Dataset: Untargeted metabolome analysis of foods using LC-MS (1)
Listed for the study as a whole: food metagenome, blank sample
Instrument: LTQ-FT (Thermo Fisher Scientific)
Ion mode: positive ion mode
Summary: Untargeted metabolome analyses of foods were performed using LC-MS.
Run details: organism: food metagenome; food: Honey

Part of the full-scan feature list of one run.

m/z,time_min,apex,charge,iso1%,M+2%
613.779,38.42,2.1e4,-,-,-
552.402,38.45,1.4e4,-,-,-
773.213,38.48,3.7e4,1,35,12
403.196,38.48,1.4e4,-,-,-
653.264,38.51,2.4e4,-,-,-
544.259,38.54,2.1e4,-,-,-
319.139,38.54,1.4e4,-,-,-
373.143,38.54,1.3e4,-,-,-
508.286,38.57,1.9e4,1,30,-
362.196,38.59,1.9e4,-,-,-
613.787,38.62,3.1e4,-,-,-
789.137,38.62,2.0e4,-,-,-
153.127,38.64,2.8e4,-,-,-
476.206,38.64,2.4e4,-,-,-
430.200,38.64,2.0e4,-,-,-
789.169,38.67,2.2e4,-,-,-
552.426,38.67,1.8e4,-,-,-
401.247,38.67,1.6e4,-,-,-
424.946,38.67,1.5e4,-,-,-
508.286,38.67,1.5e4,1,39,-
613.800,38.69,2.7e4,-,-,-
690.520,38.69,2.6e4,-,-,-
789.152,38.69,2.3e4,-,-,-
552.418,38.69,1.8e4,-,-,-
555.337,38.69,1.6e4,-,-,-
394.594,38.69,1.5e4,-,-,-
552.410,38.72,2.1e4,-,-,-
553.275,38.72,1.4e4,-,-,-
480.490,38.72,1.3e4,-,-,-
461.242,38.75,3.8e4,1,25,-
467.185,38.75,3.7e4,1,24,35
588.971,38.75,2.9e4,3,75,-
597.301,38.75,2.8e4,1,43,-
231.112,38.75,2.2e4,-,-,-
864.293,38.75,1.3e4,1,60,-
755.322,38.77,7.0e4,1,38,10
153.127,38.77,6.5e4,1,13,-
153.127,38.77,4.2e4,1,19,-
231.113,38.77,4.1e4,1,16,-
387.201,38.77,3.4e4,1,28,-
959.675,38.77,2.8e4,-,-,-
560.756,38.77,1.7e4,-,-,-
394.599,38.77,1.7e4,-,-,-
520.712,38.77,1.6e4,-,-,-
471.186,38.77,1.4e4,1,35,-
153.127,38.80,7.0e4,1,12,-
618.342,38.80,5.5e4,1,34,-
690.543,38.80,3.0e4,-,-,-
302.192,38.80,2.9e4,2,30,-
401.247,38.80,2.8e4,1,29,-
396.263,38.80,2.4e4,2,46,-
613.821,38.80,2.4e4,-,-,-
563.831,38.80,2.4e4,-,-,-
748.640,38.80,2.4e4,-,-,-
552.436,38.80,2.1e4,-,-,-
404.249,38.80,1.6e4,2,45,-
630.290,38.80,1.4e4,-,-,-
1066.453,38.80,1.4e4,1,42,-
483.070,38.80,1.4e4,-,-,-
589.388,38.83,4.1e4,1,39,-
591.282,38.83,3.7e4,1,26,-
613.813,38.83,3.4e4,-,-,-
690.534,38.83,3.4e4,-,-,-
310.680,38.83,2.8e4,2,24,-
713.359,38.83,2.7e4,-,-,-
244.097,38.83,2.4e4,-,-,-
421.254,38.83,2.3e4,1,18,-
552.432,38.83,2.1e4,-,-,-
424.952,38.83,1.9e4,-,-,-
673.219,38.85,2.1e4,-,-,-
690.557,38.85,2.0e4,-,-,-
581.311,38.85,1.9e4,-,-,-
706.313,38.88,2.1e4,-,-,-
394.604,38.88,1.7e4,-,-,-
424.958,38.88,1.6e4,-,-,-
966.115,38.88,1.3e4,-,-,-
789.184,38.91,2.4e4,-,-,-
509.223,38.91,1.7e4,-,-,-
542.231,38.91,1.6e4,-,-,-
534.954,38.93,2.9e4,3,98,-
463.228,38.93,1.5e4,1,30,-
195.087,38.98,1.4e4,-,-,-
195.087,39.03,2.4e4,-,-,-
690.517,39.03,2.3e4,-,-,-
613.790,39.03,2.3e4,-,-,-
509.222,39.03,1.9e4,-,-,-
495.243,39.03,1.7e4,-,-,-
789.154,39.03,1.6e4,-,-,-
552.415,39.03,1.5e4,-,-,-
547.199,39.09,5.5e4,-,-,-
512.270,39.09,1.7e4,1,32,-
789.169,39.09,1.6e4,-,-,-
387.201,39.09,1.5e4,-,-,-
552.424,39.09,1.4e4,-,-,-
790.276,39.29,3.2e4,1,38,12
773.249,39.32,1.8e4,1,30,-
690.537,39.34,1.9e4,-,-,-
613.813,39.34,1.8e4,-,-,-
789.182,39.34,1.4e4,-,-,-
552.433,39.34,1.4e4,-,-,-
231.113,39.37,2.9e4,1,19,-
597.301,39.37,1.9e4,1,33,-
349.185,39.37,1.6e4,-,-,-
613.821,39.41,1.7e4,-,-,-
757.219,39.41,1.4e4,1,45,-
755.323,39.44,5.7e4,1,36,5
757.339,39.44,2.1e4,1,44,-
864.292,39.47,2.0e4,1,29,-
316.223,39.47,1.6e4,-,-,-
231.112,39.52,1.4e4,-,-,-
690.518,39.55,1.8e4,-,-,-
563.173,39.61,2.9e4,1,24,11
548.203,39.61,1.5e4,-,-,-
325.113,39.70,3.4e4,-,-,-
674.323,39.73,2.2e4,1,40,-
657.296,39.76,1.5e4,1,36,-
493.228,39.79,1.6e4,1,30,-
771.233,39.82,4.3e4,1,38,13
434.202,39.82,2.5e4,1,20,-
627.155,39.85,4.3e4,1,26,-
491.212,39.94,6.0e4,1,23,-
509.223,39.97,6.2e4,-,-,-
490.200,39.97,1.5e4,-,-,-
316.175,39.97,1.3e4,-,-,-
600.291,40.00,2.8e4,1,34,-
260.092,40.00,1.5e4,-,-,-
613.788,40.06,1.9e4,-,-,-
789.151,40.06,1.3e4,-,-,-
565.189,40.09,1.7e4,1,35,-
493.228,40.12,1.4e4,-,-,-
512.270,40.12,1.4e4,-,-,-
613.815,40.20,1.6e4,-,-,-
556.239,40.23,1.6e4,1,34,-
391.284,40.26,1.8e4,-,-,-
690.558,40.29,1.6e4,-,-,-
382.207,40.32,2.9e4,1,14,-
329.159,40.35,1.9e4,1,18,-
549.215,40.41,3.4e4,-,-,-
690.546,40.41,1.7e4,-,-,-
510.226,40.41,1.5e4,1,13,-
545.263,40.44,2.0e4,-,-,-
492.215,40.44,1.4e4,-,-,-
495.243,40.54,5.4e4,1,24,-
493.228,40.54,1.5e4,-,-,-
743.239,40.57,2.1e4,1,34,-
434.202,40.57,1.6e4,1,28,-
613.823,40.59,1.7e4,-,-,-
325.113,40.70,3.6e4,-,-,-
430.186,40.79,5.2e4,1,25,-
690.519,40.83,1.7e4,-,-,-
600.291,40.83,1.7e4,-,-,-
613.797,40.83,1.6e4,-,-,-
595.165,40.86,2.1e4,1,29,-
690.532,40.89,1.6e4,-,-,-
613.808,40.89,1.6e4,-,-,-
690.545,40.95,1.5e4,-,-,-
690.566,41.02,1.8e4,-,-,-
438.238,41.11,6.7e4,1,24,-
528.265,41.14,1.6e4,1,26,-
613.821,41.14,1.6e4,-,-,-
789.194,41.14,1.3e4,-,-,-
339.107,41.18,3.9e4,1,16,-
513.254,41.18,3.5e4,1,23,-
613.858,41.21,1.7e4,-,-,-
613.851,41.24,1.5e4,-,-,-
690.558,41.27,1.7e4,-,-,-
613.830,41.30,1.5e4,-,-,-
366.212,41.33,2.1e4,1,19,-
371.167,41.33,2.0e4,-,-,-
565.300,41.36,5.2e4,1,33,5
306.170,41.36,1.9e4,-,-,-
582.327,41.36,1.5e4,1,36,-
613.843,41.39,2.1e4,-,-,-
552.459,41.39,1.3e4,-,-,-
529.218,41.42,2.2e4,1,35,-
669.259,41.42,1.6e4,1,28,-
789.179,41.45,1.4e4,-,-,-
362.196,41.48,5.0e4,1,21,-
338.181,41.48,1.9e4,-,-,-
690.544,41.51,1.9e4,-,-,-
613.819,41.51,1.8e4,-,-,-
704.297,41.54,3.3e4,1,31,-
350.217,41.54,1.7e4,1,20,-
528.265,41.57,1.7e4,-,-,-
613.809,41.63,1.6e4,-,-,-
690.529,41.67,1.7e4,-,-,-
495.243,41.69,3.9e4,1,25,-
533.199,41.69,2.3e4,1,25,-
512.270,41.72,7.6e4,1,21,-
517.225,41.72,5.5e4,1,22,5
886.476,41.79,2.1e4,1,53,-
690.566,41.79,1.8e4,-,-,-
526.249,41.82,4.2e4,1,27,-
498.259,41.82,1.3e4,1,37,-
613.839,41.85,1.8e4,-,-,-
473.201,41.85,1.8e4,1,27,-
613.825,41.88,1.4e4,-,-,-
350.217,41.91,3.4e4,1,17,-
325.113,41.91,2.9e4,-,-,-
345.154,41.94,1.4e4,-,-,-
